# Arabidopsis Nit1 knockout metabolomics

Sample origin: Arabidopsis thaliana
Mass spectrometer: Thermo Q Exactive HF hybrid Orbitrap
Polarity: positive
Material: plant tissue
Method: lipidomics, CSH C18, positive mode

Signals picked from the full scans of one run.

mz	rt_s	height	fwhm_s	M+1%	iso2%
546.4005	94	6.1e5	3	39	-
658.4167	94	3.7e5	5	43	-
689.3879	94	3.4e5	3	38	-
617.4205	94	3.4e5	19	-	-
502.3741	95	6.2e5	3	31	-
458.3480	95	5.3e5	3	32	-
1045.5837	95	3.5e5	5	-	-
242.2844	96	1.0e6	3	20	-
375.2509	96	8.0e5	3	24	-
1045.0826	96	7.9e5	4	15	-
370.2955	96	4.7e5	4	20	-
414.3218	96	3.6e5	3	28	-
784.4769	97	1.5e6	3	47	15
1044.8324	97	8.4e5	5	75	-
284.3313	97	5.9e5	3	17	-
299.2582	97	4.4e5	5	20	-
330.2429	97	4.0e5	3	30	-
1044.5822	97	7.5e5	4	-	-
702.4717	98	2.3e6	4	43	10
671.2725	98	1.5e6	3	57	25
634.4084	98	9.7e5	3	35	9
375.3220	98	7.5e5	2	20	-
633.1966	98	6.6e5	3	48	22
611.2144	98	5.2e5	3	48	-
172.1333	98	3.2e5	3	-	-
427.2669	99	1.1e6	7	-	-
422.3116	99	7.0e5	6	27	-
181.1224	99	6.9e5	8	12	-
450.3429	99	4.6e5	7	22	-
652.2416	99	3.5e5	3	50	12
797.4457	99	3.2e5	4	48	-
654.4350	99	7.4e5	3	34	9
256.3000	99	4.9e5	3	-	-
141.0005	100	2.8e6	9	8	-
670.4304	100	3.3e5	3	33	-
402.3581	100	3.2e5	3	15	-
375.2511	101	3.2e6	3	23	3
214.1020	101	9.5e5	15	-	-
370.2955	101	8.8e5	3	19	-
391.2251	101	3.5e5	3	19	-
353.2688	101	5.0e5	3	20	-
692.4508	102	1.1e6	3	41	11
660.4244	102	2.6e6	3	32	9
682.4067	102	5.8e5	2	24	-
127.5864	103	6.4e5	3	-	-
590.2971	103	5.0e5	4	28	40
600.3265	103	4.6e5	3	26	-
127.5894	103	4.2e5	3	-	-
594.3081	103	4.1e5	3	23	-
548.3119	103	3.7e5	2	-	-
530.3484	104	1.4e6	2	30	-
485.2903	104	6.2e5	3	45	-
634.4085	104	5.2e5	4	33	-
502.3168	105	5.4e5	3	34	-
325.2351	105	4.4e5	3	22	-
718.4665	107	4.2e5	4	44	-
786.4928	107	2.5e6	3	44	12
674.4403	108	2.4e6	5	41	-
427.2670	108	7.1e5	3	25	-
422.3116	108	4.4e5	3	-	-
639.4030	108	4.3e5	17	-	-
581.3998	108	3.6e5	9	46	-
401.2842	110	4.5e5	3	28	-
676.4189	110	3.3e5	3	29	-
744.4459	111	3.3e5	3	54	-
375.2686	112	7.1e5	3	32	-
468.3899	112	3.2e5	3	30	-
812.5083	113	8.3e5	4	56	16
700.4559	113	7.9e5	7	43	16
424.3637	113	4.1e5	2	22	-
523.2463	113	1.9e6	3	28	9
529.3279	113	1.4e6	3	-	-
337.2013	113	1.1e6	3	22	-
572.3953	113	1.1e6	3	55	14
666.4351	113	1.0e6	3	30	-
275.2585	113	5.7e5	3	20	-
336.3262	113	4.4e5	3	-	-
553.3278	113	4.4e5	3	40	-
292.2848	113	4.3e5	3	-	-
125.5767	113	3.9e5	3	-	-
189.1123	113	3.9e5	2	-	-
380.3373	113	3.9e5	3	25	-
336.3113	113	3.7e5	3	-	-
132.5844	113	3.6e5	3	-	-
435.2897	114	1.9e6	4	34	-
619.4350	114	3.1e5	3	35	-
618.4274	114	3.4e5	3	-	-
163.1330	116	1.4e6	8	-	-
214.0995	116	9.1e5	7	-	-
770.4616	117	1.2e6	3	38	12
658.4089	117	4.6e5	5	-	-
691.4038	117	3.1e5	7	45	-
820.4748	118	1.8e6	2	40	12
393.2793	118	8.4e5	4	29	-
629.2616	118	3.6e5	3	52	12
507.2725	119	2.1e6	3	32	-
485.2904	119	2.1e6	3	32	7
531.3518	119	6.3e5	3	20	-
523.2464	119	3.5e5	3	39	-
352.3213	119	3.1e5	4	26	-
285.2217	120	6.0e5	6	21	-
652.4560	120	3.3e5	3	39	-
786.4930	120	2.3e6	3	48	14
303.2323	120	4.3e5	3	24	-
808.4750	120	4.0e5	3	44	-
306.3006	120	3.1e5	12	-	-
756.4455	122	2.3e6	3	46	10
377.2667	122	6.1e5	3	23	-
778.4277	123	3.3e5	3	45	-
678.4718	123	9.2e5	3	38	10
619.4360	123	4.6e5	3	46	-
146.0635	123	3.3e5	2	-	-
704.4873	124	3.5e6	3	42	11
502.3169	124	9.8e5	2	34	9
530.3485	125	1.8e6	3	36	8
507.2724	125	1.3e6	3	30	8
485.2904	125	9.5e5	3	30	-
618.4250	125	3.3e5	13	-	-
163.1330	126	1.4e6	9	-	-
403.3534	126	3.6e5	3	24	-
255.2320	127	3.2e5	3	-	-
524.3718	127	5.0e5	3	29	-
646.4848	127	4.9e5	4	47	-
634.4086	127	3.5e5	3	30	-
309.3268	128	4.3e5	3	22	-
360.3627	128	3.4e5	3	25	-
339.2513	128	3.2e5	2	-	-
377.2667	129	3.2e6	2	22	-
372.3112	129	6.1e5	3	20	-
163.1330	130	1.4e6	3	-	-
684.4222	130	1.2e6	3	34	9
706.4041	130	5.4e5	4	37	-
565.4048	131	2.3e6	3	47	11
181.1225	131	1.1e6	4	13	-
522.3280	132	3.3e5	3	27	-
485.2904	132	7.9e5	3	32	-
358.3684	132	5.2e5	3	22	-
530.3487	133	5.3e5	3	39	-
720.4823	134	6.2e5	5	36	6
464.3590	134	3.5e5	3	27	-
650.4401	134	1.5e6	6	40	-
633.4160	134	4.7e5	5	33	-
581.3998	135	9.0e5	3	44	-
226.9515	135	3.2e5	39	-	-
482.4058	136	5.4e5	3	26	-
646.4843	137	1.2e6	3	42	12
664.3982	137	5.7e5	4	55	18
639.3786	137	5.2e5	3	41	-
681.3673	137	4.3e5	3	46	35
260.2377	137	3.9e5	3	-	-
599.4104	137	1.9e6	3	-	-
801.4769	137	1.3e6	2	53	15
427.3033	137	9.5e5	3	22	-
438.3795	137	7.3e5	3	26	-
163.1119	137	4.6e5	2	-	-
283.2058	137	3.9e5	3	29	-
256.2637	138	2.6e6	3	15	-
394.3532	138	7.7e5	3	24	-
676.4559	138	4.8e5	6	-	-
788.5076	138	3.4e5	3	42	-
350.3269	138	4.6e5	3	26	-
214.1056	138	3.9e5	24	-	-
141.0006	139	3.2e6	40	-	-
507.2723	139	7.3e5	4	27	-
678.4350	139	7.2e5	3	33	10
387.2797	139	7.1e5	3	21	-
485.2900	139	4.5e5	4	-	-
530.3483	139	4.1e5	4	34	-
814.5236	139	1.1e6	5	40	13
410.2629	139	6.8e5	3	32	-
420.3323	140	3.6e5	3	34	-
163.1330	141	1.5e6	18	-	-
214.1021	141	9.1e5	17	-	-
312.3628	142	1.7e6	3	23	-
646.4842	142	7.4e5	3	39	11
702.4717	143	1.1e6	9	41	12
563.2662	143	9.2e5	4	41	5
799.4614	143	9.1e5	3	-	-
639.3796	143	3.9e5	3	61	-
424.2639	143	1.6e6	3	34	5
283.2059	144	1.0e6	3	48	-
150.3535	144	7.0e5	3	-	-
156.1133	144	6.8e5	138	-	-
633.4158	144	4.3e5	4	49	-
547.3941	144	3.6e5	3	45	-
274.2007	144	3.2e5	3	-	-
491.3526	144	3.2e5	3	-	-
772.4769	144	3.3e6	3	46	11
599.4104	144	2.7e6	3	-	-
617.4207	144	1.4e6	6	48	9
794.4595	144	1.2e6	3	48	-
923.6172	144	9.0e5	2	120	-
681.3671	144	7.4e5	3	43	41
360.3476	144	5.9e5	3	21	-
645.4163	144	5.3e5	2	54	-
691.3958	144	4.8e5	2	43	-
150.3574	144	4.7e5	3	-	-
678.4721	144	3.7e5	3	45	-
581.3999	144	3.3e5	3	44	-
816.4399	144	3.2e5	3	-	-
801.4796	145	1.2e6	3	35	11
200.1235	145	4.9e5	3	-	-
743.4349	146	3.2e5	3	52	-
1063.8449	147	4.6e5	18	116	-
415.3000	147	3.7e6	2	31	6
301.1413	147	2.5e6	9	19	-
660.4245	147	1.2e6	5	29	8
433.3106	147	9.4e5	2	30	-
589.2450	147	7.0e5	2	33	-
1064.0950	147	6.6e5	11	84	-
353.2668	147	4.1e5	3	-	-
851.4775	147	3.2e5	6	-	-
313.2740	147	4.8e5	2	-	-
146.0636	147	3.6e5	41	-	-
330.3007	147	3.1e5	2	-	-
284.3315	148	2.1e6	4	18	-
680.4873	149	2.4e6	3	34	9
403.3001	149	5.0e5	3	32	-
288.9222	149	3.1e5	8	-	-
799.4614	150	5.0e5	6	-	-
282.2796	150	4.1e5	3	20	-
354.3370	151	2.0e6	3	26	-
780.4434	151	9.6e5	2	45	-
399.3949	151	9.4e5	3	25	-
376.3191	151	7.0e5	3	22	-
336.3264	151	4.9e5	3	26	-
802.4254	151	4.3e5	3	51	-
654.3330	151	3.7e5	2	48	-
682.3651	151	3.2e5	2	44	-
565.4048	152	2.7e6	3	39	-
163.1330	152	1.5e6	3	-	-
181.1225	152	1.4e6	3	12	-
848.5060	152	1.1e6	4	47	10
743.4356	152	4.4e5	5	36	-
817.4723	153	6.0e5	3	37	9
646.4844	153	4.6e5	5	53	8
131.1625	153	5.8e5	71	-	-
415.2371	154	6.1e5	6	-	-
676.4558	154	5.2e5	3	36	-
483.2248	154	5.1e5	5	-	-
421.2543	154	6.1e5	5	24	-
163.1330	155	1.4e6	4	-	-
745.5151	155	8.0e5	4	58	-
735.4859	155	4.5e5	4	52	47
313.2739	155	3.1e6	3	20	-
683.5444	155	2.4e6	3	44	10
239.2370	155	5.6e5	3	-	-
369.2406	155	4.5e5	3	24	-
706.5028	155	3.7e5	3	45	-
593.2765	156	1.5e6	2	42	8
591.2608	156	3.8e5	2	-	-
660.4220	156	2.7e6	3	34	6
682.4036	156	9.4e5	3	24	-
140.0684	156	4.9e5	3	-	-
768.4817	156	4.2e5	2	-	-
679.4192	157	2.9e6	3	42	12
674.4640	157	2.8e6	3	44	13
285.2216	158	1.0e6	4	21	-
799.4613	158	7.9e5	3	42	-
695.3933	158	4.6e5	2	32	-
702.4981	158	3.7e5	3	57	-
806.4592	158	2.5e6	3	44	12
801.4760	158	3.8e5	4	46	-
828.4411	159	1.0e6	3	46	11
696.4821	159	4.2e5	3	38	-
646.4847	159	3.3e5	4	51	-
565.4048	160	1.1e6	4	43	11
484.3063	160	3.3e5	3	36	-
783.4666	160	2.8e6	2	-	-
778.5115	160	8.5e5	2	36	15
639.4039	160	5.7e5	6	49	-
1064.5968	160	4.8e5	5	-	-
457.3295	162	3.0e6	3	29	5
435.3474	162	7.9e5	3	-	-
480.4055	162	6.8e5	3	33	-
163.1330	162	1.5e6	8	-	-
417.3369	162	8.4e5	4	36	-
282.2220	162	6.9e5	2	22	-
469.3297	162	3.4e5	3	30	-
419.2774	163	4.6e5	3	29	-
414.3220	163	3.9e5	3	31	-
220.9346	163	3.6e5	15	-	-
415.3002	164	3.2e5	3	33	-
520.2833	164	5.2e5	3	32	35
503.2564	164	3.2e5	2	26	-
600.4176	165	2.6e6	4	-	-
790.5245	165	7.3e5	3	47	14
623.4079	165	2.7e6	5	41	11
654.4351	165	2.0e6	3	40	10
565.4048	165	1.0e6	5	-	-
181.1224	165	7.1e5	5	-	-
676.4174	165	7.1e5	3	35	-
664.4560	165	5.5e5	3	44	-
131.1626	165	6.3e5	11	-	-
646.4845	166	1.0e6	4	48	10
308.2953	166	3.9e5	2	21	-
379.2823	166	1.1e6	3	16	-
520.3694	167	4.0e5	3	35	-
678.4717	168	9.2e5	5	37	10
599.4102	169	3.0e6	3	-	-
227.2120	169	8.6e5	3	14	-
792.4409	169	6.4e5	3	45	-
211.1697	169	5.3e5	3	-	-
814.4224	169	3.5e5	3	41	-
244.1911	170	1.6e6	2	15	-
770.4590	170	1.3e6	3	39	12
208.1700	170	1.1e6	2	-	-
209.1540	170	9.6e5	2	-	-
473.4320	170	8.2e5	3	29	-
430.3644	170	7.2e5	3	41	-
250.1780	170	6.6e5	3	18	-
191.1432	170	5.1e5	2	-	-
193.1589	170	5.1e5	3	15	-
424.2827	170	3.7e5	3	-	-
175.1484	170	3.1e5	3	-	-
173.1326	170	3.6e5	3	-	-
799.4613	172	6.7e5	2	40	-
357.3004	172	5.9e5	3	32	-
567.4208	172	5.2e5	3	43	-
565.4048	172	4.5e5	3	40	-
447.2701	172	3.4e5	3	-	-
776.5083	173	1.7e6	2	42	24
783.4669	173	9.0e5	2	50	-
374.3270	173	7.2e5	3	23	-
554.1769	173	4.6e5	2	47	38
150.3536	173	4.5e5	2	-	-
680.3888	173	4.3e5	3	36	-
636.4244	173	2.4e6	4	34	10
1059.5945	173	4.4e5	10	-	-
812.5440	173	3.4e5	3	40	-
658.4066	174	8.0e5	4	35	-
583.4374	174	7.8e5	4	37	-
745.4896	174	5.8e5	4	50	17
824.5469	174	4.0e5	4	53	-
811.5330	174	3.2e5	3	-	-
1060.0965	174	1.0e6	12	-	-
797.5245	174	5.0e5	4	-	-
623.4080	175	2.9e6	5	-	-
646.4842	175	6.8e5	2	30	-
1071.6395	175	2.0e6	2	64	30
1066.6842	175	1.3e6	2	71	26
781.5299	175	3.7e5	4	28	-
501.3554	175	3.3e5	2	23	-
801.4778	176	2.0e6	4	50	-
796.5210	176	1.1e6	4	-	-
760.4770	176	1.2e6	2	40	-
757.4673	176	7.6e5	2	52	-
325.2208	176	7.0e5	31	-	-
302.1448	176	5.6e5	19	-	-
824.5058	176	4.2e5	2	58	-
774.4919	176	3.6e5	2	47	-
546.4010	177	3.9e5	2	39	-
523.3242	177	3.2e5	2	-	-
850.5215	177	2.8e6	2	45	13
518.3693	177	1.9e6	2	25	3
471.3450	177	1.8e6	2	25	-
734.4613	177	1.1e6	2	41	-
449.3630	177	4.2e5	2	-	-
207.1311	177	3.8e5	2	-	-
146.0636	177	3.5e5	20	-	-
584.4185	178	2.8e6	3	21	-
600.4171	178	2.0e6	3	-	-
794.5345	178	1.6e6	4	45	-
778.5112	178	1.4e6	2	44	-
283.2634	178	8.2e5	2	-	-
150.3535	178	7.1e5	2	-	-
181.1224	178	7.0e5	3	-	-
150.3574	178	4.8e5	2	-	-
491.3522	178	3.9e5	2	-	-
270.2430	178	2.9e6	2	13	-
473.4319	178	8.3e5	2	27	-
430.3645	178	7.0e5	2	24	-
211.1697	178	5.9e5	2	-	-
227.2120	178	5.7e5	3	-	-
209.1540	178	5.3e5	2	-	-
193.1589	178	5.2e5	2	-	-
175.1484	178	3.6e5	2	-	-
408.3089	179	3.7e6	3	20	4
208.1700	179	6.9e5	2	-	-
658.4451	179	4.9e5	3	35	-
250.1781	179	3.9e5	3	-	-
393.2792	179	3.3e5	3	-	-
310.3107	179	4.1e5	2	-	-
455.3348	179	4.0e5	2	-	-
827.4932	179	4.0e5	4	-	-
970.6108	179	3.4e5	4	64	-
1154.0043	180	4.0e6	2	211	-
976.5695	180	5.3e5	6	-	-
429.2528	180	4.6e5	3	29	-
1161.3311	180	4.5e5	2	219	-
611.4672	180	3.8e5	4	39	-
362.3269	180	3.3e6	2	21	2
711.5757	180	1.1e6	2	45	-
327.2897	180	9.1e5	3	28	-
986.6054	180	4.8e5	4	58	-
801.4777	181	1.9e6	4	50	-
792.5187	181	1.3e6	3	47	-
810.5289	181	1.1e6	7	42	-
796.5200	181	1.0e6	4	61	22
435.2699	181	9.6e5	3	22	-
